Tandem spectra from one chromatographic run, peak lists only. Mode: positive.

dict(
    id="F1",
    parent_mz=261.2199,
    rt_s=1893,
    peak_list=[(84.9609,54),(120.0807,32),(134.9746,79),(160.9897,56),(161.0962,37),(187.1417,100),(188.1063,80),(203.1456,65),(217.0573,65),(217.1494,65)]
)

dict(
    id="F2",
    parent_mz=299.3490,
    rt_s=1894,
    peak_list=[(180.9968,6),(202.9990,7),(250.9917,3),(267.0225,14),(281.0528,8),(283.0427,24),(283.0583,17),(299.3477,100)]
)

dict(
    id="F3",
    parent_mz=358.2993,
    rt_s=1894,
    peak_list=[(126.0460,12),(160.9880,5),(165.0685,9),(229.0426,11),(341.0751,21),(341.0902,100)]
)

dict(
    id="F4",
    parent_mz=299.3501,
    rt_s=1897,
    peak_list=[(57.0769,10),(73.0472,3),(109.1008,8),(207.0117,3),(209.0298,14),(250.9917,25),(267.0072,16),(283.0468,50),(299.3503,100)]
)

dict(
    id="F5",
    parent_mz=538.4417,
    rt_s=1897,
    peak_list=[(281.0549,34),(282.0533,39),(283.0502,40),(327.9590,12),(351.3238,17),(377.3334,27),(377.3484,12),(417.3667,47),(491.4430,20),(538.4418,100)]
)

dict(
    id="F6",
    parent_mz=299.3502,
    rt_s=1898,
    peak_list=[(73.0490,4),(74.0997,3),(156.8895,4),(209.0401,3),(250.9768,9),(250.9918,7),(267.0080,9),(281.0406,5),(283.0489,19),(299.3505,100)]
)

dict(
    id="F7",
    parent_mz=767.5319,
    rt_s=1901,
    peak_list=[(89.0662,1),(221.1334,1),(291.2168,1),(292.2328,2),(750.5010,21),(767.5378,100)]
)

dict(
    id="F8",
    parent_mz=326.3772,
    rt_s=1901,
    peak_list=[(57.0737,4),(58.0701,3),(59.0518,3),(98.9833,8),(166.0415,6),(174.9925,5),(186.2157,12),(186.2269,3),(326.3729,100)]
)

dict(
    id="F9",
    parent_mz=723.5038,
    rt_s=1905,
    peak_list=[(90.0633,8),(177.1115,10),(291.2244,8),(292.2187,5),(706.4215,4),(706.4589,24),(706.4822,14),(706.5117,12),(706.5378,4),(723.4955,100)]
)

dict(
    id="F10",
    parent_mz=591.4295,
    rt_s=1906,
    peak_list=[(89.0569,9),(133.0851,15),(191.1093,10),(292.2401,16),(448.2557,10),(574.3617,9),(574.3923,38),(574.4211,9),(574.4378,9),(591.4304,100)]
)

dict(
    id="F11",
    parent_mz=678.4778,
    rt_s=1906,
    peak_list=[(89.0582,3),(133.0833,4),(177.1112,4),(247.2076,4),(291.2311,13),(309.1823,4),(317.2444,2),(617.4210,4),(661.4471,37),(678.4722,100)]
)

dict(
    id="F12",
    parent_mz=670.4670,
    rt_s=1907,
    peak_list=[(133.1025,8),(256.2515,5),(256.2657,22),(402.3203,11),(536.3898,65),(536.4178,11),(670.4633,100)]
)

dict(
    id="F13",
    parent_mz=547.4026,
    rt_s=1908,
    peak_list=[(165.0917,14),(166.0947,7),(178.1104,8),(291.2235,19),(292.2376,41),(305.1158,8),(305.1356,8),(315.1876,10),(530.3655,100),(530.3950,13)]
)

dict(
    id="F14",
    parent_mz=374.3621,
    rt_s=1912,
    peak_list=[(74.0463,5),(268.9945,54),(269.9927,18),(270.0159,18),(326.3361,100),(374.3612,59)]
)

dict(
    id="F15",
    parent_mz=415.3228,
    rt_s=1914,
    peak_list=[(57.0764,4),(91.0577,22),(119.0863,86),(209.1188,20),(271.1432,8),(272.1480,100),(295.2057,48),(398.3124,9)]
)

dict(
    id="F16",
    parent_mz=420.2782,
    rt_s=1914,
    peak_list=[(57.0732,1),(149.0165,12),(150.0287,20),(420.2815,100)]
)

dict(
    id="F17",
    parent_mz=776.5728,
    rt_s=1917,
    peak_list=[(89.0574,5),(133.0854,4),(177.1082,7),(447.1441,4),(591.3271,6),(591.3590,14),(591.3862,5),(759.5582,1),(759.5745,4),(776.5641,100)]
)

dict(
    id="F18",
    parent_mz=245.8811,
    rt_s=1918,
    peak_list=[(65.0402,14),(78.0447,31),(83.0809,16),(84.0832,100),(93.0692,8),(114.0888,19),(121.0646,58),(128.0620,20),(156.1056,22),(228.1161,94)]
)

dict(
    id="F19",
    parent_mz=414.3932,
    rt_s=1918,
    peak_list=[(121.0637,24),(147.0801,31),(165.0955,47),(185.1521,18),(209.1111,24),(256.2548,50),(271.1488,100),(302.1526,12),(397.2829,36),(414.3902,86)]
)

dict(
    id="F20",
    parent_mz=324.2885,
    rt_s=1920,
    peak_list=[(62.0617,14),(82.9893,13),(93.0373,12),(121.0282,27),(149.0217,100),(173.0518,18),(183.0369,12),(201.0466,73),(279.0882,87),(306.2962,20)]
)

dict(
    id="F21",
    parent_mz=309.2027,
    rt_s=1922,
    peak_list=[(56.9693,4),(59.0474,10),(67.0518,2),(80.9504,9),(147.1030,5),(147.8537,2),(226.8531,2),(267.1411,4),(267.1653,2),(309.1992,100)]
)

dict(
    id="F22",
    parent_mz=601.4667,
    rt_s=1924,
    peak_list=[(89.0610,29),(133.0843,33),(415.2330,12),(415.2531,12),(416.2485,100)]
)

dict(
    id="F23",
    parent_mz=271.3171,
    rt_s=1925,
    peak_list=[(55.0581,49),(57.0740,100),(69.0712,18),(84.9657,41),(271.3162,73)]
)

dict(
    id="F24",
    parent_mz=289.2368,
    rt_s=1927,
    peak_list=[(57.0709,26),(57.0778,5),(171.1368,100),(202.8970,12)]
)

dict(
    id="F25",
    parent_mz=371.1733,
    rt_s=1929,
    peak_list=[(73.0486,32),(127.0084,9),(129.0533,11),(222.9262,17),(248.9863,22),(250.9669,43),(265.0149,11),(266.9988,100),(281.0499,19),(355.0698,29)]
)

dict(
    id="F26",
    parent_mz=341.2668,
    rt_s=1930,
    peak_list=[(151.0485,32),(152.0611,100),(165.0710,44),(175.0057,17),(182.0721,12),(223.0443,13),(229.0361,26),(247.0568,10),(265.0619,42),(341.2713,24)]
)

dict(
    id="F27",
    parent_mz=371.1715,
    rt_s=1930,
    peak_list=[(73.0493,34),(178.9647,9),(206.9905,7),(222.9411,12),(248.9909,24),(250.9690,50),(265.0277,8),(266.9991,100),(281.0483,19),(355.0707,51)]
)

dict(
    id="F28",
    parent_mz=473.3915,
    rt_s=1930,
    peak_list=[(149.1289,29),(336.3193,100),(379.1520,93)]
)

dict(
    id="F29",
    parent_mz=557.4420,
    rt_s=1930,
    peak_list=[(89.0576,8),(89.0632,3),(133.0845,10),(371.2380,72),(372.2101,22),(372.2281,66),(372.2532,5),(557.4344,100)]
)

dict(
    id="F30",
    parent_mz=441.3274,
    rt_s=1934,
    peak_list=[(57.0716,6),(71.0849,13),(212.2498,29),(230.2540,18),(256.2641,67),(441.3332,100)]
)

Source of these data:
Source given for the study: vinegar
Acquired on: Agilent 5977B,  TripleTOF5600
This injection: material: commercial vinegar
Title: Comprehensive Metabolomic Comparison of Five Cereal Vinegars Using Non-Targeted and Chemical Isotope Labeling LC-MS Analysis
